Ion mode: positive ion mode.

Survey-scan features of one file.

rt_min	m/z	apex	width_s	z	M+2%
15.90	609.610	7.4e1	5	-	-
15.90	521.493	4.5e1	5	-	-
15.90	742.717	3.6e1	4	-	-
15.90	103.960	1.9e1	4	-	-
15.91	637.637	7.7e1	3	-	-
15.91	690.699	6.4e1	7	-	-
15.91	681.701	2.7e1	3	-	-
15.92	575.523	7.5e1	6	-	-
15.92	652.688	7.0e1	7	-	-
15.93	684.632	5.8e1	5	-	-
15.93	631.546	3.1e1	4	-	-
15.93	566.880	2.4e1	4	-	-
15.94	143.964	7.7e1	7	-	-
15.94	589.555	6.8e1	6	-	-
15.94	407.322	3.6e1	3	-	-
15.95	112.523	4.3e1	3	-	-
15.96	497.499	4.3e1	4	-	-
15.96	688.666	7.4e1	3	-	-
15.97	633.617	6.7e1	4	-	-
15.97	665.639	6.0e1	5	-	-
15.97	494.808	3.1e1	6	-	-
15.97	713.635	2.5e1	4	-	-
15.97	707.745	2.5e1	5	-	-
15.98	110.019	6.3e1	4	-	-
15.98	649.612	6.0e1	7	-	-
15.98	615.566	5.8e1	6	-	-
15.98	643.604	4.5e1	5	-	-
15.99	547.471	3.4e1	3	-	-
16.00	661.632	6.0e1	3	-	-
16.01	692.689	6.3e1	4	-	-
16.01	145.956	2.5e1	6	-	-
16.01	355.257	1.6e1	5	-	-
16.02	656.620	7.2e1	5	-	-
16.02	532.481	6.6e1	6	-	-
16.02	673.691	3.4e1	4	-	-
16.03	512.523	8.3e1	4	-	-
16.03	397.339	2.4e1	5	-	-
16.04	736.704	3.8e1	7	-	-
16.04	112.518	3.8e1	8	-	-
16.05	544.495	5.3e1	3	-	-
16.05	490.443	2.7e1	6	-	-
16.06	600.532	7.2e1	3	-	-
16.07	571.531	3.3e1	3	-	-
16.07	488.400	2.4e1	4	-	-
16.07	468.447	3.5e1	4	-	-
16.07	691.678	3.5e1	3	-	-
16.07	466.435	3.2e1	3	-	-
16.07	384.353	3.1e1	4	-	-
16.08	110.022	6.1e1	10	-	-
16.08	684.635	5.4e1	4	-	-
16.08	139.990	4.2e1	3	-	-
16.09	498.493	8.5e1	6	-	-
16.10	454.428	2.7e1	6	-	-
16.10	481.460	2.2e1	3	-	-
16.11	688.668	7.7e1	6	-	-
16.12	678.676	7.9e1	6	-	-
16.12	129.991	2.5e1	10	-	-
16.12	542.420	1.9e1	4	-	-
16.13	146.987	5.2e1	4	-	-
16.13	687.617	3.3e1	4	-	-
16.13	483.474	3.1e1	4	-	-
16.13	103.961	2.6e1	8	-	-
16.13	628.569	8.1e1	8	-	-
16.13	597.611	6.9e1	6	-	-
16.13	102.093	2.2e1	4	-	-
16.14	523.500	5.9e1	5	-	-
16.14	698.672	4.1e1	4	-	-
16.15	589.546	7.2e1	3	-	-
16.15	113.015	2.5e1	9	-	-
16.16	143.963	6.1e1	9	-	-
16.17	468.435	3.6e1	5	-	-
16.17	611.499	2.4e1	6	-	-
16.18	587.512	4.6e1	5	-	-
16.18	682.708	4.1e1	4	-	-
16.18	658.624	8.6e1	6	-	-
16.19	570.566	6.8e1	5	-	-
16.19	575.533	6.7e1	3	-	-
16.19	496.485	6.6e1	6	-	-
16.19	112.515	2.6e1	10	-	-
16.20	553.567	7.0e1	5	-	-
16.20	506.475	6.6e1	8	-	-
16.20	697.678	2.1e1	6	-	-
16.21	586.541	7.4e1	7	-	-
16.21	657.605	3.8e1	4	-	-
16.22	558.483	5.6e1	4	-	-
16.22	182.978	5.2e1	3	-	-
16.22	571.623	2.5e1	3	-	-
16.22	754.743	1.7e1	4	-	-
16.23	555.551	6.4e1	2	-	-
16.23	265.964	6.1e1	4	-	-
16.23	110.021	4.2e1	3	-	-
16.23	707.714	3.9e1	6	-	-
16.23	533.481	3.5e1	6	-	-
16.24	547.501	4.9e1	9	-	-
16.24	509.478	3.7e1	4	-	-
16.24	147.938	2.9e1	7	-	-
16.24	469.912	2.9e1	5	-	-
16.24	472.496	2.8e1	7	-	-
16.24	778.695	1.5e1	5	-	-
16.25	112.519	2.0e1	6	-	-
16.28	656.607	8.1e1	6	-	-
16.28	647.621	7.2e1	4	-	-
16.28	587.539	4.8e1	3	-	-
16.28	599.525	4.5e1	5	-	-
16.28	566.894	3.8e1	3	-	-
16.29	649.649	7.8e1	3	-	-
16.30	520.490	7.0e1	4	-	-
16.30	669.587	2.4e1	6	-	-
16.30	727.646	2.3e1	4	-	-
16.31	688.675	7.4e1	4	-	-
16.31	141.960	6.7e1	11	-	-
16.32	158.966	5.8e1	5	-	-
16.32	265.967	5.4e1	5	-	-
16.32	667.684	4.2e1	4	-	-
16.32	110.016	3.8e1	9	-	-
16.33	525.507	5.6e1	5	-	-
16.33	684.657	4.9e1	4	-	-
16.33	146.976	4.8e1	5	-	-
16.34	678.692	8.6e1	5	-	-
16.34	484.489	5.1e1	5	-	-
16.34	666.740	4.1e1	6	-	-
16.35	633.609	7.7e1	7	-	-
16.35	642.599	7.6e1	7	-	-
16.35	587.536	5.8e1	4	-	-
16.36	572.506	5.2e1	4	-	-
16.36	668.609	4.5e1	4	-	-
16.37	637.633	7.7e1	5	-	-
16.37	558.519	5.3e1	4	-	-
16.38	603.548	7.2e1	3	-	-
16.39	110.021	2.5e1	6	-	-
16.39	882.606	1.7e1	4	-	-
16.40	621.604	8.7e1	7	-	-
16.40	649.640	7.4e1	4	-	-
16.40	146.981	5.6e1	9	-	-
16.40	441.347	4.7e1	3	-	-
16.40	752.722	2.5e1	3	-	-
16.41	642.586	8.3e1	3	1	-
16.41	691.658	4.5e1	4	-	-
16.42	561.514	5.1e1	3	-	-
16.42	478.426	2.4e1	4	-	-
16.43	678.682	7.9e1	4	-	-
16.45	615.551	5.0e1	4	-	-
16.46	663.646	5.9e1	4	-	-
16.46	565.540	7.4e1	6	-	-
16.47	494.472	6.2e1	4	-	-
16.47	103.961	3.0e1	6	-	-
16.48	577.546	8.7e1	11	-	-
16.48	115.090	4.6e1	2	-	-
16.48	714.669	3.9e1	4	-	-
16.48	530.467	3.0e1	5	-	-
16.48	504.449	2.8e1	4	-	-
16.48	149.935	2.1e1	4	-	-
16.49	158.967	8.3e1	10	-	-
16.49	563.535	7.5e1	3	-	-
16.49	672.636	7.4e1	5	-	-
16.49	584.605	6.1e1	6	-	-
16.49	496.484	6.1e1	3	-	-
16.49	610.187	5.1e1	5	-	-
16.49	443.311	3.6e1	4	-	-
16.50	694.714	4.3e1	4	-	-
16.51	609.587	8.1e1	4	-	-
16.51	654.625	6.8e1	4	-	-
16.51	680.677	6.2e1	6	-	-
16.53	631.585	6.2e1	3	-	-
16.53	525.511	5.9e1	6	-	-
16.53	129.989	3.2e1	18	-	-
16.54	642.609	6.7e1	3	-	-
16.54	555.565	6.2e1	4	-	-
16.54	146.984	5.6e1	7	-	-
16.55	484.487	4.0e1	6	-	-
16.56	553.539	7.1e1	5	-	-
16.56	692.717	6.8e1	3	-	-
16.56	326.874	2.8e1	4	-	-
16.56	143.961	2.7e1	5	-	-
16.57	560.509	8.4e1	9	-	-
16.57	115.086	5.2e1	6	-	-
16.57	399.301	5.0e1	6	-	-
16.57	509.471	3.6e1	5	-	-
16.57	643.557	3.5e1	4	-	-
16.57	186.984	1.8e1	5	-	-
16.58	647.632	6.6e1	3	-	-
16.58	629.581	4.9e1	3	-	-
16.59	573.475	8.7e1	4	-	-
16.59	551.533	8.5e1	5	-	-
16.59	406.330	8.2e1	12	-	-
16.59	520.482	6.4e1	4	-	-
16.59	480.450	4.2e1	4	-	-
16.59	129.987	3.2e1	4	-	-
16.60	532.469	6.1e1	5	-	-
16.60	645.606	5.2e1	3	-	-
16.61	677.648	5.7e1	3	-	-
16.61	443.329	4.1e1	5	-	-
16.61	691.696	3.7e1	5	-	-
16.62	665.657	5.7e1	2	-	-
16.62	575.420	2.5e1	4	-	-
16.62	619.586	7.7e1	5	-	-
16.62	656.597	6.5e1	6	-	-
16.62	525.524	5.4e1	6	-	-
16.62	542.561	4.9e1	4	-	-
16.63	546.485	6.1e1	7	-	-
